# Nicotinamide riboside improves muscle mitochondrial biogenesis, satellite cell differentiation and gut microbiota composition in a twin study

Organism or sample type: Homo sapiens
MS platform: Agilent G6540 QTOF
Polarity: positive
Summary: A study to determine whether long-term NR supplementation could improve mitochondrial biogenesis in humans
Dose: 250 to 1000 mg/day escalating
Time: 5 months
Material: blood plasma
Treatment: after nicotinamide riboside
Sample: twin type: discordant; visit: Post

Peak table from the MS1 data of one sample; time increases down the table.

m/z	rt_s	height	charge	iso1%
181.134	13	1.1e3	-	-
243.207	13	6.0e2	-	-
313.329	13	5.7e2	-	-
199.179	13	4.7e2	-	-
150.112	13	4.2e2	-	-
195.148	14	1.1e3	-	-
142.096	14	5.9e2	-	-
223.989	14	5.7e2	-	-
406.202	14	4.4e2	-	-
316.318	15	7.6e2	-	-
111.055	15	6.6e2	-	-
428.380	15	5.9e2	-	-
352.322	15	4.2e2	-	-
251.184	16	5.4e2	-	-
152.116	16	4.9e2	-	-
290.282	16	5.8e2	-	-
208.170	17	5.5e2	-	-
454.377	17	5.5e2	-	-
356.074	17	4.8e2	-	-
288.227	17	4.7e2	-	-
163.125	17	4.3e2	-	-
514.419	17	4.0e2	-	-
137.071	18	5.9e2	-	-
347.315	18	5.8e2	-	-
142.122	18	4.0e2	-	-
421.349	18	3.9e2	-	-
199.129	18	1.1e3	-	-
378.324	18	9.3e2	-	-
195.186	18	6.4e2	-	-
89.059	18	6.1e2	-	-
294.252	18	4.9e2	-	-
258.208	18	4.9e2	-	-
224.136	18	4.8e2	-	-
212.173	18	4.1e2	-	-
272.233	19	9.0e2	-	-
300.205	19	5.2e2	-	-
306.276	19	5.2e2	-	-
92.933	19	4.1e2	-	-
356.191	19	3.9e2	-	-
239.081	19	7.5e2	-	-
131.081	19	4.3e2	-	-
156.138	20	5.3e2	-	-
210.159	21	7.2e2	-	-
604.386	21	7.0e2	-	-
256.175	21	5.4e2	-	-
337.328	21	4.6e2	-	-
224.128	21	5.2e2	-	-
147.983	21	5.1e2	-	-
211.172	21	4.7e2	-	-
542.428	21	4.1e2	-	-
226.180	22	1.8e3	-	-
322.285	22	1.1e3	-	-
290.285	22	7.4e2	-	-
209.162	22	5.0e2	-	-
410.348	22	4.3e2	-	-
152.116	22	3.9e2	-	-
428.383	23	6.9e2	-	-
128.108	23	4.7e2	-	-
226.217	23	4.7e2	-	-
59.060	23	5.6e2	-	-
313.330	23	5.3e2	-	-
528.430	23	4.9e2	-	-
199.180	23	4.7e2	-	-
172.097	23	4.2e2	-	-
440.382	24	4.9e2	-	-
62.929	24	4.9e2	-	-
343.297	24	4.1e2	-	-
319.284	24	5.4e2	-	-
115.086	24	4.0e2	-	-
347.224	26	2.0e3	-	-
279.160	26	2.2e3	-	-
165.090	26	1.2e3	-	-
630.328	27	2.4e3	-	-
643.530	27	2.0e3	-	-
385.348	27	1.8e3	-	-
696.354	27	1.7e3	-	-
427.356	27	1.7e3	-	-
453.396	27	1.6e3	-	-
582.310	27	1.6e3	-	-
301.217	27	1.3e3	-	-
428.338	27	1.3e3	-	-
635.465	28	2.4e3	-	-
573.330	28	2.2e3	-	-
600.320	28	2.0e3	-	-
542.289	28	1.8e3	-	-
541.450	28	1.8e3	-	-
535.402	28	1.6e3	-	-
293.211	28	1.5e3	-	-
637.359	29	1.4e3	-	-
309.206	29	1.2e3	-	-
156.138	29	8.4e2	-	-
311.222	29	1.7e3	-	-
234.221	29	9.3e2	-	-
192.138	30	1.8e3	-	-
152.107	30	1.6e3	-	-
680.346	30	1.2e3	-	-
563.213	30	1.1e3	-	-
426.237	30	1.0e3	-	-
251.149	30	2.2e3	-	-
276.196	30	2.1e3	-	-
566.284	30	1.7e3	-	-
419.229	30	1.7e3	-	-
810.411	30	1.6e3	-	-
938.460	30	1.3e3	-	-
647.234	30	1.1e3	-	-
494.261	30	1.0e3	-	-
940.472	31	2.0e3	-	-
638.337	31	2.0e3	-	-
530.282	31	1.8e3	1	36
754.385	31	1.7e3	-	-
710.359	31	1.6e3	-	-
838.409	31	1.6e3	-	-
123.099	31	1.6e3	-	-
1056.521	31	1.4e3	-	-
284.117	31	1.4e3	-	-
766.386	31	1.4e3	-	-
603.302	31	1.3e3	-	-
753.374	31	1.1e3	-	-
337.236	31	1.0e3	-	-
682.334	31	7.9e2	-	-
159.157	31	7.6e2	-	-
491.247	31	7.2e2	-	-
218.079	31	7.0e2	-	-
840.422	32	2.3e3	-	-
433.329	32	2.3e3	-	-
284.331	32	2.3e3	-	-
615.245	32	2.1e3	-	-
768.399	32	1.9e3	-	-
561.290	32	1.9e3	-	-
796.398	32	1.9e3	1	62
882.434	32	1.8e3	1	67
1012.495	32	1.5e3	-	-
1070.535	32	1.5e3	1	61
678.331	32	1.2e3	-	-
1068.521	32	9.7e2	-	-
59.060	32	8.8e2	-	-
385.348	32	8.6e2	-	-
378.326	32	7.7e2	-	-
898.460	32	2.2e3	1	55
884.446	32	1.9e3	-	-
970.486	32	1.8e3	-	-
559.276	32	1.7e3	-	-
1014.510	32	1.7e3	1	62
896.450	32	1.5e3	1	69
824.406	32	1.4e3	1	84
1200.598	32	1.2e3	1	63
1142.559	32	1.2e3	-	-
968.472	32	1.0e3	1	82
1186.585	32	1.0e3	-	-
128.107	32	9.2e2	-	-
454.373	32	8.6e2	-	-
206.190	32	6.6e2	-	-
828.421	32	6.1e2	-	-
926.457	33	2.4e3	1	47
1028.527	33	2.4e3	1	44
193.144	33	2.3e3	-	-
821.414	33	1.6e3	-	-
856.452	33	1.5e3	-	-
257.222	33	1.5e3	-	-
599.253	33	1.4e3	-	-
1026.510	33	1.2e3	-	-
1330.662	33	1.2e3	-	-
510.255	33	1.2e3	-	-
282.278	33	1.1e3	-	-
409.372	33	1.0e3	-	-
724.372	33	9.1e2	-	-
732.371	33	9.0e2	-	-
689.339	33	8.8e2	-	-
861.425	33	7.7e2	-	-
868.431	33	7.5e2	-	-
760.390	33	7.5e2	-	-
152.071	33	7.4e2	-	-
954.467	33	6.5e2	-	-
170.118	34	1.7e3	-	-
1158.587	34	1.7e3	1	72
712.341	34	1.5e3	-	-
180.103	34	1.4e3	-	-
1144.572	34	1.4e3	-	-
239.081	34	1.2e3	-	-
1100.548	34	1.0e3	-	-
854.432	34	1.0e3	-	-
208.170	34	9.6e2	-	-
984.496	34	8.2e2	-	-
213.156	34	8.0e2	-	-
364.143	34	6.7e2	-	-
1230.609	34	6.6e2	-	-
986.509	34	1.3e3	-	-
146.116	34	1.2e3	-	-
1288.652	34	1.1e3	-	-
1013.499	34	9.8e2	-	-
319.129	34	9.7e2	-	-
784.399	34	6.8e2	-	-
1086.538	34	6.7e2	-	-
1274.635	34	6.6e2	-	-
478.198	35	2.0e3	-	-
125.071	35	1.8e3	-	-
737.358	35	1.1e3	-	-
239.149	35	9.6e2	-	-
356.193	35	7.8e2	-	-
560.469	35	7.8e2	-	-
